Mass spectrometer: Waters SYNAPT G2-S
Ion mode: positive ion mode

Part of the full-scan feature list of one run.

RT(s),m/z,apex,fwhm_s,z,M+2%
86,325.053,8.7e4,3,1,-
86,367.150,3.9e4,4,-,-
86,149.021,1.5e4,3,-,-
87,382.077,1.4e5,3,1,-
87,311.124,4.8e4,4,-,-
87,206.045,4.5e4,3,-,-
87,126.092,3.8e4,3,-,-
87,182.081,1.9e4,4,-,-
87,440.214,1.8e4,4,-,-
87,172.097,1.8e4,4,1,-
87,213.123,1.1e4,4,-,-
87,285.145,9.5e3,3,-,-
88,120.081,6.6e4,4,-,-
88,310.129,3.6e4,4,-,-
88,384.115,2.9e4,3,-,-
88,166.087,1.5e4,4,-,-
89,227.103,3.0e4,4,-,-
89,180.088,2.2e4,4,-,-
89,192.102,2.1e4,4,-,-
89,253.155,1.3e4,3,-,-
89,255.134,1.2e4,6,-,-
89,261.123,1.0e4,3,-,-
90,297.144,1.5e6,3,1,2
90,220.118,1.7e5,3,-,-
90,202.107,5.7e4,3,-,-
90,184.097,3.5e4,3,-,-
90,189.087,1.8e4,4,1,-
90,242.100,1.8e4,3,-,-
90,158.081,1.6e4,6,-,-
90,243.134,1.1e4,4,-,-
90,116.071,9.9e3,4,-,-
91,287.160,2.3e4,5,-,-
92,279.134,5.0e4,5,1,-
92,227.139,9.4e3,4,-,-
93,325.139,1.1e5,3,-,-
93,226.108,8.1e4,4,1,-
93,280.166,2.1e4,4,-,-
93,330.082,2.1e4,5,-,-
93,132.066,1.7e4,3,-,-
93,154.050,1.4e4,4,-,-
93,129.055,1.4e4,6,-,-
94,206.045,5.8e5,3,-,-
94,311.160,2.4e5,4,1,-
94,178.050,1.0e5,3,-,-
94,188.035,8.7e4,5,-,-
94,160.040,5.9e4,3,-,-
94,132.045,9.4e3,4,-,-
95,136.062,3.7e4,3,-,-
95,247.129,3.1e4,6,1,-
95,201.123,1.6e4,6,-,-
95,299.160,9.4e3,4,-,-
96,204.069,2.1e4,4,-,-
96,277.155,9.8e3,4,-,-
97,188.071,5.8e4,4,-,-
97,240.124,3.0e4,7,-,-
97,146.060,2.5e4,5,-,-
97,229.155,2.0e4,6,1,-
97,190.086,1.6e4,5,-,-
97,304.150,1.4e4,7,-,-
97,186.058,1.3e4,4,-,-
97,198.124,1.1e4,4,-,-
97,116.071,1.0e4,6,-,-
99,610.319,1.6e4,4,-,-
100,190.050,3.6e5,5,-,-
100,144.045,6.5e4,5,1,-
100,172.040,5.6e4,7,-,-
100,326.088,1.3e4,6,-,-
100,150.055,1.1e4,5,-,-
101,281.113,2.0e4,4,-,-
101,209.129,1.7e4,6,-,-
102,145.087,2.0e4,7,-,-
102,447.092,1.5e4,4,1,-
102,210.113,1.1e4,4,-,-
104,338.087,1.0e6,3,-,-
104,162.055,3.1e5,4,1,-
104,295.129,7.1e4,6,-,-
104,166.087,3.2e4,4,1,-
104,120.081,1.2e4,5,-,-
104,316.175,1.1e4,6,-,-
105,346.222,1.2e4,5,-,-
107,147.044,2.8e4,3,-,-
107,179.071,1.1e4,3,-,-
108,239.139,4.2e4,3,-,-
108,134.097,2.2e4,3,-,-
108,197.129,1.1e4,4,-,-
108,208.097,1.1e4,4,-,-
109,377.145,9.5e4,3,-,-
109,144.082,2.3e4,5,-,-
109,227.128,1.8e4,4,-,-
109,447.092,1.6e4,4,-,-
109,271.060,1.4e4,5,1,-
109,411.162,1.2e4,4,1,-
109,209.117,1.2e4,6,1,-
109,217.097,1.1e4,4,1,-
109,191.107,9.2e3,4,-,-
110,234.149,2.4e4,3,-,-
110,263.103,2.0e4,4,-,-
110,157.076,1.6e4,3,-,-
110,245.092,1.3e4,4,1,9
110,175.087,9.9e3,3,-,-
110,221.092,9.8e3,3,-,-
112,366.155,2.3e5,4,-,-
112,164.071,8.2e4,5,-,-
112,190.123,2.3e4,4,-,-
112,259.100,1.3e4,7,-,-
112,181.134,1.2e4,8,-,-
113,118.066,4.6e4,5,-,-
113,263.139,3.3e4,12,1,2
113,105.034,2.0e4,5,-,-
113,116.071,9.9e3,14,1,-
115,431.097,7.0e5,4,-,-
115,255.065,4.6e5,4,-,-
115,188.074,4.1e5,4,-,-
115,226.144,7.7e4,4,-,-
115,447.092,1.8e4,5,-,-
115,109.102,1.1e4,4,-,-
116,279.134,7.7e4,5,-,-
116,237.123,4.0e4,5,-,-
116,319.126,2.3e4,5,-,-
116,251.139,2.2e4,5,-,-
116,192.102,1.4e4,5,-,-
116,134.097,1.2e4,9,-,-
117,285.076,1.0e5,3,-,-
118,519.115,2.0e4,3,1,-
119,197.117,1.2e4,4,-,-
119,285.124,9.0e3,7,1,-
120,162.055,1.7e4,3,-,-
120,493.281,9.3e3,4,-,-
121,226.144,1.1e5,3,1,-
121,428.189,5.6e4,3,1,-
121,180.138,1.9e4,5,-,-
121,444.161,1.5e4,5,-,-
121,109.102,1.5e4,4,-,-
121,234.149,1.4e4,4,1,-
123,172.097,8.5e4,3,-,-
123,297.145,1.5e4,4,-,-
123,126.092,1.0e4,3,-,-
125,146.060,7.4e4,4,1,-
125,257.081,5.0e4,4,1,-
125,295.078,3.6e4,3,-,-
125,433.113,2.3e4,3,-,-
126,215.118,1.0e4,9,-,-
127,180.102,3.0e4,4,-,-
127,208.097,1.4e4,6,-,-
129,182.129,1.3e4,4,-,-
131,240.160,5.4e4,5,-,-
132,431.097,8.2e4,5,-,-
132,255.065,5.3e4,5,-,-
132,316.212,2.9e4,3,-,-
133,216.123,4.0e4,4,1,-
133,238.105,2.3e4,4,1,-
133,297.145,1.8e4,4,1,-
133,252.121,1.4e4,4,-,-
133,319.127,1.2e4,4,-,-
133,198.113,1.1e4,6,1,-
136,206.079,1.4e4,4,-,-
137,179.082,2.0e4,3,-,-
138,130.066,1.2e5,3,-,-
138,233.092,3.0e4,3,-,-
138,357.152,9.4e3,4,-,-
139,182.129,4.2e4,4,1,-
141,257.081,1.1e5,4,1,-
141,271.060,7.5e4,4,1,-
141,447.092,5.7e4,4,-,-
141,455.095,9.0e3,4,-,-
145,226.144,5.7e4,5,1,-
145,208.095,3.0e4,5,-,-
145,186.113,1.6e4,5,1,-
145,266.137,1.5e4,5,1,-
145,180.139,1.0e4,5,-,-
145,109.102,9.4e3,5,1,-
147,447.092,4.9e5,5,1,3
147,271.060,2.7e5,5,1,1
147,433.113,1.7e4,5,1,-
147,301.070,8.9e3,4,-,-
149,503.118,1.1e5,4,1,4
149,255.065,3.2e4,4,1,-
149,316.212,2.9e4,4,-,-
152,252.121,4.4e4,4,1,-
152,230.139,4.3e4,4,1,-
152,385.164,2.8e4,4,1,-
152,212.128,1.3e4,4,1,-
152,196.095,1.0e4,4,-,-
153,273.076,1.4e4,4,-,-
153,373.147,1.0e4,4,-,-
154,316.212,5.4e4,4,1,2
156,226.144,1.1e4,4,1,-
157,202.123,2.8e4,4,-,-
158,260.186,1.1e4,4,-,-
159,206.081,9.1e3,3,-,-
160,266.136,9.2e3,4,-,-
161,271.060,1.1e5,4,1,2
161,242.139,2.4e4,5,1,-
161,239.139,2.1e4,5,1,-
161,264.121,1.8e4,5,1,-
161,134.097,1.2e4,5,-,-
164,191.118,1.6e4,3,-,-
165,289.116,1.6e4,4,-,-
166,230.079,1.4e4,4,-,-
166,105.070,9.3e3,4,-,-
168,463.086,1.2e4,4,1,12
168,346.222,9.1e3,5,1,-
169,220.064,3.9e4,5,1,5
169,267.138,1.8e4,4,1,-
169,145.991,1.1e4,5,1,-
173,309.144,2.1e4,4,1,-
174,275.091,1.3e4,4,1,-
175,177.164,4.5e4,6,1,-
175,271.060,3.6e4,4,1,-
175,411.198,2.7e4,6,1,-
178,146.060,9.4e3,4,-,-
181,186.113,3.5e4,5,1,-
182,240.121,3.4e4,4,1,-
182,200.128,3.0e4,4,1,-
184,251.162,1.1e4,4,1,-
184,416.264,1.0e4,4,1,-
186,131.050,1.9e5,4,1,-
186,103.054,1.0e5,4,1,-
186,228.063,4.3e4,4,1,-
186,654.175,2.2e4,4,1,-
186,449.102,1.8e4,4,1,3
186,118.065,1.0e4,4,-,-
189,297.144,4.8e4,4,1,2
189,319.126,1.8e4,4,-,-
191,243.102,1.0e4,3,1,-
193,372.238,1.9e4,5,1,-
194,278.136,2.2e4,5,1,-
194,238.144,1.7e4,5,1,-
194,156.066,1.3e4,5,-,-
194,163.112,9.6e3,5,1,-
197,287.055,1.1e4,5,1,-
197,335.022,9.2e3,16,1,5
199,256.154,1.1e4,4,1,-
200,255.065,6.0e4,15,1,2
202,239.139,1.5e4,4,1,-
210,216.138,3.0e4,5,1,-
210,150.092,1.5e4,5,-,-
212,195.100,9.6e3,5,-,-
213,245.095,3.4e4,5,1,-
215,519.113,1.3e5,4,1,4
215,271.060,2.7e4,4,1,2
215,175.148,2.1e4,4,1,-
215,409.183,1.9e4,4,1,4
224,303.131,1.2e4,4,1,-
225,270.170,9.9e4,5,1,-
225,252.159,6.8e4,5,1,1
225,292.152,4.4e4,5,1,-
225,293.136,2.5e4,5,1,-
225,177.128,1.8e4,5,1,-
225,235.133,1.2e4,5,1,-
230,203.110,1.2e4,4,1,-
244,397.183,1.8e4,5,1,-
244,264.121,1.5e4,4,1,-
244,195.138,1.0e4,5,1,-
270,255.066,9.9e4,4,1,2
270,277.047,1.0e4,4,1,-
283,445.113,1.3e4,5,1,5
308,225.110,1.3e4,8,1,-
321,251.162,1.7e5,6,1,-
321,211.169,1.7e4,4,-,-
321,193.159,1.1e4,4,-,-
321,175.148,1.0e4,4,-,-
329,298.201,2.7e4,4,-,-
332,374.253,2.5e4,5,-,-
332,705.381,2.2e4,4,1,-
335,271.060,1.2e4,16,-,-
345,279.156,1.2e4,3,-,-
346,398.253,1.4e4,4,-,-
350,1097.722,1.6e5,4,-,-
350,1166.267,1.6e5,4,-,-
350,1097.781,1.5e5,4,-,-
350,1097.663,1.5e5,4,1,-
350,1166.330,1.5e5,4,-,-
350,1036.794,1.4e5,4,-,-
350,1036.738,1.4e5,4,-,-
350,1097.605,1.4e5,4,1,-
350,1166.204,1.3e5,4,-,-
350,1097.840,1.3e5,4,1,10
350,1166.142,1.3e5,4,1,-
350,1166.391,1.3e5,4,-,-
350,1097.545,1.2e5,4,-,-
350,1036.682,1.2e5,4,-,-
350,1097.898,1.2e5,4,1,12
350,1166.079,1.0e5,4,-,-
350,1036.627,1.0e5,4,-,-
350,982.278,9.8e4,4,-,-
350,982.226,9.7e4,4,-,-
350,1036.960,9.4e4,4,-,-
350,1097.958,9.3e4,4,-,-
350,1097.486,9.1e4,4,-,-
350,982.331,8.9e4,4,-,-
350,1166.017,8.7e4,4,2,-
350,1037.016,8.5e4,4,-,-
350,982.173,8.3e4,4,-,-
350,1036.571,7.9e4,4,3,-
350,982.384,7.5e4,4,-,-
350,1098.016,7.3e4,4,-,-
350,982.120,6.7e4,4,-,-
350,982.436,6.5e4,4,-,-
350,1166.580,6.2e4,4,-,-
350,1037.072,6.1e4,4,-,-
350,1165.954,5.8e4,4,2,-
350,1097.427,5.7e4,4,1,-
350,982.489,5.5e4,4,-,-
350,1098.077,5.3e4,4,-,-
350,1036.516,5.2e4,4,3,-
350,982.067,4.8e4,4,-,-
350,933.164,4.7e4,5,-,-
350,1166.643,4.7e4,4,-,-
350,933.215,4.5e4,5,-,-
350,933.264,4.2e4,4,-,-
350,982.541,4.2e4,4,-,-
350,1037.128,4.1e4,4,-,-
350,982.014,3.8e4,4,-,-
350,1097.369,3.8e4,4,-,-
350,1165.890,3.7e4,4,-,-
350,933.114,3.7e4,4,-,-
350,1098.134,3.7e4,4,-,-
350,1036.459,3.4e4,4,-,-
350,933.365,3.3e4,4,-,-
350,933.063,2.9e4,5,-,-
350,982.594,2.7e4,5,-,-
350,933.014,2.5e4,4,-,-
350,1097.309,2.2e4,5,-,-
350,932.964,2.2e4,5,-,-
350,1165.827,2.2e4,5,1,-
350,1166.767,2.1e4,4,-,-
350,888.871,1.6e4,4,-,-
350,1098.250,1.5e4,8,-,-
350,888.776,1.5e4,5,-,-
350,888.919,1.5e4,4,-,-
350,1037.353,1.2e4,5,-,-
350,1103.487,1.0e4,4,-,-
350,984.227,1.0e4,9,-,-
350,1036.241,9.4e3,6,-,-
350,933.566,9.3e3,5,-,-
351,933.314,3.2e4,5,-,-
351,933.416,2.2e4,5,-,-
351,982.647,2.1e4,4,-,-
351,981.961,2.0e4,4,-,-
351,1036.405,1.8e4,6,1,-
351,888.821,1.6e4,4,-,-
351,1099.954,1.6e4,8,-,-
351,1038.742,1.5e4,8,-,-
351,1100.016,1.5e4,5,-,-
351,1100.078,1.4e4,8,-,-
351,888.727,1.4e4,5,-,-
351,1168.642,1.4e4,5,-,-
351,981.907,1.3e4,6,-,-
351,1099.778,1.3e4,5,-,-
351,888.680,1.2e4,4,-,-
351,933.516,1.2e4,6,-,-
351,1168.766,1.2e4,8,-,-
351,1165.763,1.1e4,5,-,-
351,1108.018,1.0e4,11,-,-
352,1101.367,1.6e5,10,-,-
352,1101.254,1.2e5,11,-,-
352,1101.310,1.1e5,10,-,-
352,1040.183,1.0e5,9,-,-
352,985.488,7.8e4,9,-,-
352,1040.070,7.7e4,9,-,-
352,936.362,6.7e4,9,-,-
352,985.435,5.8e4,9,-,-
352,936.413,5.3e4,12,-,-
352,936.313,4.3e4,7,-,-
352,936.164,2.7e4,6,-,-
352,891.776,1.8e4,9,-,-
352,984.436,1.4e4,5,-,-
352,984.487,1.4e4,10,-,-
352,1038.846,1.2e4,8,3,-
352,1038.569,1.1e4,7,3,-
352,1168.451,1.0e4,8,-,-
352,1046.575,9.6e3,8,-,-
352,1168.323,9.4e3,8,-,-
353,1170.266,1.2e5,11,-,-
353,1101.426,1.2e5,10,-,-
353,1101.485,1.2e5,11,-,-
353,1040.347,1.2e5,9,-,-
353,1040.293,1.1e5,9,-,-
353,1101.544,1.0e5,11,1,-
353,1170.329,9.3e4,14,-,-
353,985.646,7.5e4,9,-,-
353,985.697,7.3e4,9,-,-
353,1101.072,3.4e4,10,1,-
353,985.330,3.3e4,9,-,-
353,1169.827,3.0e4,14,1,-
353,1039.959,2.6e4,9,-,-
353,985.276,2.3e4,9,-,-
353,936.114,1.8e4,6,-,-
353,891.680,1.5e4,6,3,-
353,1099.428,1.2e4,7,-,-
353,1168.383,1.0e4,11,-,-
353,891.105,9.8e3,6,-,-
353,891.202,9.4e3,5,-,-
354,1100.543,7.5e4,9,-,-
354,1100.719,6.6e4,9,-,-
354,1100.485,6.5e4,10,-,-
354,985.749,6.2e4,9,-,-
354,1169.389,6.0e4,10,-,-
354,1039.402,5.8e4,9,-,-
